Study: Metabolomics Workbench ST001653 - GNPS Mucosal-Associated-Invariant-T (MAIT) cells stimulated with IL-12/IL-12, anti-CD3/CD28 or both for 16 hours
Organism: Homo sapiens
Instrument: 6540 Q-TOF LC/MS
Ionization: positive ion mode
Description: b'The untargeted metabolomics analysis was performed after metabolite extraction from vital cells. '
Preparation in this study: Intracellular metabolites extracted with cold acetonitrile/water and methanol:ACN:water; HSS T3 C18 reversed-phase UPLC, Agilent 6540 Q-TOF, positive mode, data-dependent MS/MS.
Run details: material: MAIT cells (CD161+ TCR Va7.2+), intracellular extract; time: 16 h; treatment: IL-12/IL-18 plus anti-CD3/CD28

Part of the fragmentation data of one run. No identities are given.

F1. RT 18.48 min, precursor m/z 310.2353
86.108 4
90.974 25
91.000 3
96.914 1
110.057 35
110.092 2
124.067 4
239.233 5
264.820 11
310.235 100

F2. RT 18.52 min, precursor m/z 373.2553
67.052 10
80.946 6
85.034 1
90.975 16
109.097 8
109.133 1
135.116 7
143.081 1
198.082 1
215.193 6
253.728 2
264.944 1
284.269 10
334.174 13
334.223 1
343.222 4
345.127 2
356.184 9
356.222 2
362.209 9
373.256 100

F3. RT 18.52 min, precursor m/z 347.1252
80.947 69
80.999 4
90.976 100
91.004 8
91.018 7
136.059 75
136.097 6
217.115 45
230.924 31
236.127 43
249.072 34
259.111 65
291.924 4
314.159 4
316.229 57
336.943 9

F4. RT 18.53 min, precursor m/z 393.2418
81.069 67
81.099 7
90.975 29
97.100 39
147.075 25
177.086 19
229.118 46
234.952 17
266.148 72
309.249 31
322.165 17
328.156 21
329.214 13
343.187 20
343.226 100
343.354 19
356.360 11
358.858 13
358.996 11
361.234 48
362.233 69
363.236 7
365.205 41
375.249 27
378.269 11

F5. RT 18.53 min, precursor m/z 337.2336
64.015 46
64.056 2
80.948 36
80.974 5
90.975 38
111.983 2
137.096 18
144.132 3
151.012 13
164.144 40
164.201 2
190.105 70
190.166 3
275.339 4
279.163 23
279.959 2
280.128 4
280.248 8
280.262 5
281.131 26
281.171 4
282.105 21
293.138 8
305.349 6
306.127 2
312.067 3
327.654 6
337.238 100

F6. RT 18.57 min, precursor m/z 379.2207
80.946 36
90.977 76
91.095 12
114.113 10
121.101 24
129.988 16
174.937 53
195.922 9
224.938 16
225.180 9
232.076 17
240.882 5
247.096 27
250.185 13
263.158 16
277.137 14
286.241 5
289.145 26
308.339 5
311.120 23
319.300 7
331.125 9
345.201 16
347.191 66
349.213 29
361.202 13
379.223 100

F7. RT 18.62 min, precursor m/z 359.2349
71.010 27
90.976 36
91.016 2
132.010 12
158.962 23
158.999 3
205.988 3
215.063 18
215.080 6
215.105 2
216.756 5
270.246 6
294.235 8
297.713 6
306.140 15
314.932 2
324.362 100
324.990 3
325.366 34
326.236 4
343.223 10
359.238 48

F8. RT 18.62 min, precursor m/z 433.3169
76.998 6
90.977 40
103.083 5
109.062 11
115.073 11
131.086 10
133.992 7
136.014 10
166.963 4
174.936 8
211.088 3
212.152 13
235.129 5
239.960 3
261.281 5
261.883 4
268.824 5
271.335 3
275.814 3
275.829 3
289.139 5
305.167 7
307.142 5
307.263 4
318.141 12
324.198 9
331.171 5
343.240 10
349.339 2
351.222 5
364.723 2
375.251 11
403.278 4
415.242 5
433.320 100

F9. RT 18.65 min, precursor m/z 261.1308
96.856 2
96.866 1
107.083 23
107.126 2
109.069 5
129.983 4
137.876 15
137.931 1
138.091 7
150.877 4
175.174 2
230.073 2
261.129 100

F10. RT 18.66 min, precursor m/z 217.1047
76.092 9
82.945 51
91.026 18
92.049 65
92.083 4
116.966 67
117.018 6
120.100 9
140.142 15
140.171 2
143.169 8
147.854 18
203.136 46
217.103 100

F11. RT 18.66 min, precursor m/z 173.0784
78.047 76
78.073 8
143.968 67
144.003 6
146.081 100
146.826 27
159.104 44

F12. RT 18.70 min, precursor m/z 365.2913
126.052 100
126.083 6
126.098 3
126.951 5
193.080 10
240.231 71
240.301 4
241.056 4
250.106 19
262.212 22
263.213 24
297.749 3
306.079 9
306.091 6
307.165 15
307.271 100
307.835 7
323.202 3
348.255 19

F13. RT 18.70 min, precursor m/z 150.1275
68.983 68
69.023 4
77.038 30
107.071 50
107.104 4
107.126 3
108.075 21
108.108 3
120.078 28
121.006 100
135.100 66
136.888 8
150.126 73

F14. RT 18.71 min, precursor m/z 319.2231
75.961 1
153.052 27
153.076 4
153.106 1
155.138 9
165.121 14
206.034 24
206.088 2
206.958 8
217.027 14
235.893 7
244.161 9
263.779 7
288.014 3
296.840 8
319.225 100

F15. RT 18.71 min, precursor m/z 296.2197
73.045 73
73.069 4
74.092 6
90.976 55
91.020 3
108.975 47
117.859 57
121.100 100
152.925 13
169.095 16
185.173 16
221.112 15
233.115 39
256.168 56
256.211 6
279.228 72
279.274 8
279.307 3

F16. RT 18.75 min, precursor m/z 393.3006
80.023 5
82.078 9
96.080 6
109.047 8
124.110 5
126.052 99
126.098 4
127.056 12
128.058 2
128.106 5
144.916 8
180.173 9
180.234 2
192.897 6
197.201 71
198.199 14
211.205 3
251.089 2
268.264 32
269.268 14
290.245 60
290.894 4
291.249 29
295.086 6
329.207 5
335.303 100
336.306 31
337.311 8
338.289 3
361.236 3
369.209 2
377.352 56
378.357 4

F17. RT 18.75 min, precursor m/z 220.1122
92.047 27
115.053 10
116.056 8
116.073 2
142.064 11
143.072 71
143.124 3
144.073 3
149.079 7
164.119 14
179.086 7
193.927 4
204.077 5
220.110 100

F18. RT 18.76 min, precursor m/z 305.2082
69.071 12
82.071 16
113.058 6
116.836 2
123.041 20
123.074 2
152.989 5
179.025 13
186.968 6
223.135 13
249.106 7
249.173 7
266.008 8
305.208 100

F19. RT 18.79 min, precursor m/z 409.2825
90.973 2
123.041 12
139.038 7
142.025 25
161.130 9
184.132 1
204.954 7
220.933 4
221.077 4
223.092 5
224.134 6
241.083 3
245.050 8
253.139 10
266.885 9
268.265 11
269.102 1
269.254 2
272.873 2
277.117 3
306.244 4
316.886 2
326.978 2
331.184 1
341.107 1
350.207 3
350.235 6
351.277 30
352.286 3
375.944 2
379.203 2
391.242 4
409.282 100

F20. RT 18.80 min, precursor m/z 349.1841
80.947 6
184.888 8
191.042 7
197.074 3
216.004 2
218.028 2
235.908 4
238.024 6
238.058 1
252.125 9
277.112 6
287.119 4
290.240 9
290.274 1
307.163 3
309.129 2
315.227 3
349.184 100

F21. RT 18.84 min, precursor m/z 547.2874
67.054 4
107.085 14
107.967 4
218.126 8
218.147 5
231.224 3
243.114 10
249.090 6
259.168 14
301.174 7
349.188 17
351.017 6
352.211 4
367.429 5
393.199 3
393.309 6
394.314 8
399.326 4
401.236 13
407.867 4
421.369 4
429.910 3
431.283 3
437.655 4
458.301 5
481.995 10
501.757 3
515.299 10
525.237 3
538.817 6
544.508 6
547.287 100

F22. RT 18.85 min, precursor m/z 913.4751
158.959 3
226.949 9
227.114 4
362.925 3
378.903 15
421.955 4
456.832 13
487.218 4
487.241 2
505.895 3
565.262 6
578.368 6
641.865 7
644.680 14
647.886 2
710.740 7
712.725 10
712.835 6
725.437 4
733.170 4
766.500 8
778.747 10
780.730 11
781.207 15
787.732 7
808.581 8
811.725 6
822.925 3
846.935 7
847.711 3
848.663 5
851.900 3
858.319 5
869.672 2
879.467 5
913.473 100

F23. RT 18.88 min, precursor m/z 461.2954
80.947 26
82.945 11
101.058 3
126.053 22
176.922 13
220.931 7
234.127 3
268.262 4
290.243 75
291.248 14
291.294 4
326.784 7
331.225 3
335.302 4
337.177 20
379.138 4
387.369 3
389.962 3
393.307 100
393.697 3
393.901 5
394.310 46
404.900 4
417.320 2
421.223 7
430.761 3
433.813 3
443.264 2
443.691 6
461.290 14

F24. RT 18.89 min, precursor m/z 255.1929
76.993 26
106.066 100
106.124 4
109.100 62
112.058 9
157.930 28
172.204 23
179.099 12
192.819 4
198.224 6
208.128 12
211.974 7
213.137 78
213.203 3
215.903 16
225.066 10
240.163 45
240.240 3
255.189 62

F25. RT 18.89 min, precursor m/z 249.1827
107.087 41
109.065 34
109.099 79
109.127 6
149.137 96
149.163 9
149.188 5
161.095 100
161.140 6
161.169 4
173.131 100
173.196 10
193.123 50
231.093 77
234.165 33
234.212 4
249.184 78

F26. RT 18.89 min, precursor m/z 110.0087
110.089 100
110.133 5

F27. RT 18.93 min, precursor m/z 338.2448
62.983 29
63.014 2
71.048 21
98.967 11
149.997 30
150.050 2
150.060 3
164.930 22
169.980 7
182.115 15
187.110 17
187.156 2
200.233 18
222.155 25
271.329 2
271.993 33
272.035 4
272.059 2
275.161 1
285.297 27
296.292 10
300.131 6
333.272 2
338.246 100

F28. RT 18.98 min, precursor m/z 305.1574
67.054 3
90.975 5
127.077 3
140.015 2
231.116 1
232.058 2
245.843 2
260.221 3
293.031 2
293.698 1
305.156 100

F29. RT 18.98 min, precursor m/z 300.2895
71.084 19
89.057 5
104.071 100
104.115 6
104.128 2
104.867 16
105.001 6
105.074 18
164.921 24
164.958 2
186.919 13
249.143 3
255.154 7
257.159 7
268.170 14
300.287 91

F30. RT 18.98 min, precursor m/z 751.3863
90.975 12
226.952 6
226.995 1
288.920 7
312.897 7
327.927 3
330.909 4
352.895 4
361.411 2
362.921 4
369.020 3
387.410 4
398.900 4
410.853 6
414.872 3
421.155 3
422.888 4
430.405 2
439.068 2
441.238 7
464.671 2
481.885 3
482.854 8
568.181 2
570.027 9
575.861 3
599.654 8
665.951 2
683.120 2
685.002 2
685.674 4
715.428 2
716.182 1
751.387 100

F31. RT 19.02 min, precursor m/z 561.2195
69.033 6
71.085 6
90.974 2
127.075 13
127.109 2
220.932 3
244.923 2
288.921 9
289.037 2
303.052 3
316.147 2
318.178 1
319.999 2
333.859 1
365.197 4
403.274 1
407.138 3
415.374 1
418.289 1
427.209 1
435.146 2
440.901 1
446.823 1
459.186 2
475.180 8
476.185 1
493.170 2
497.467 1
516.095 1
517.223 4
561.219 100

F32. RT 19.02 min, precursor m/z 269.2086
72.079 24
74.095 29
84.079 22
89.060 49
89.082 6
89.101 3
109.097 50
109.148 4
112.899 37
135.000 16
153.089 17
181.921 21
207.108 7
243.175 2
269.209 100

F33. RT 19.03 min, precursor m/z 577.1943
80.947 17
119.050 11
131.127 2
152.085 3
153.844 5
226.951 31
239.961 13
253.066 14
271.147 9
277.143 10
284.115 10
288.921 35
299.122 15
305.757 3
306.901 7
307.688 6
327.933 4
328.359 3
348.212 8
361.343 3
373.318 3
374.853 5
376.142 9
411.169 11
470.079 8
510.673 6
538.284 4
544.397 21
555.975 31
556.041 3
561.409 2
567.341 3
568.861 3
577.196 100

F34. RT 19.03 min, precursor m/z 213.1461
96.959 36
96.990 3
138.964 21
139.147 9
140.915 100
140.983 3
141.000 3
155.938 3

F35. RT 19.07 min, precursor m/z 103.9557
62.930 100
62.952 5
71.569 22

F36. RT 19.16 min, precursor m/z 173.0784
92.906 100
108.032 4
144.079 82
144.120 9
144.149 4
146.083 49
152.921 10

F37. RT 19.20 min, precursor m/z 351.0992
80.948 100
81.066 37
81.093 3
97.064 69
97.106 6
97.116 5
123.881 17
129.987 20
153.053 38
153.079 6
195.096 31
195.135 2
207.169 11
234.861 40
234.891 8
307.206 3

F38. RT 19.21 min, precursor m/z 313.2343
81.067 6
90.973 5
91.055 84
91.093 3
91.110 4
92.057 3
107.006 5
115.075 18
146.910 7
149.021 30
150.026 5
178.008 15
199.108 7
201.013 5
254.245 13
313.234 100

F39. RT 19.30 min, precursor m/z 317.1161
60.080 100
88.077 22
88.978 45
89.079 63
89.126 2
184.888 15
186.068 44
186.124 2
197.803 14
200.858 14
241.141 36
245.734 21
256.262 47
273.184 10
285.165 16
317.118 27

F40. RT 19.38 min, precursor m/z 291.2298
71.085 34
109.099 17
123.082 100
123.123 9
123.135 7
176.221 5
192.955 12
194.053 7
203.018 2
218.187 36
218.236 4
226.984 6
259.125 17
291.228 84
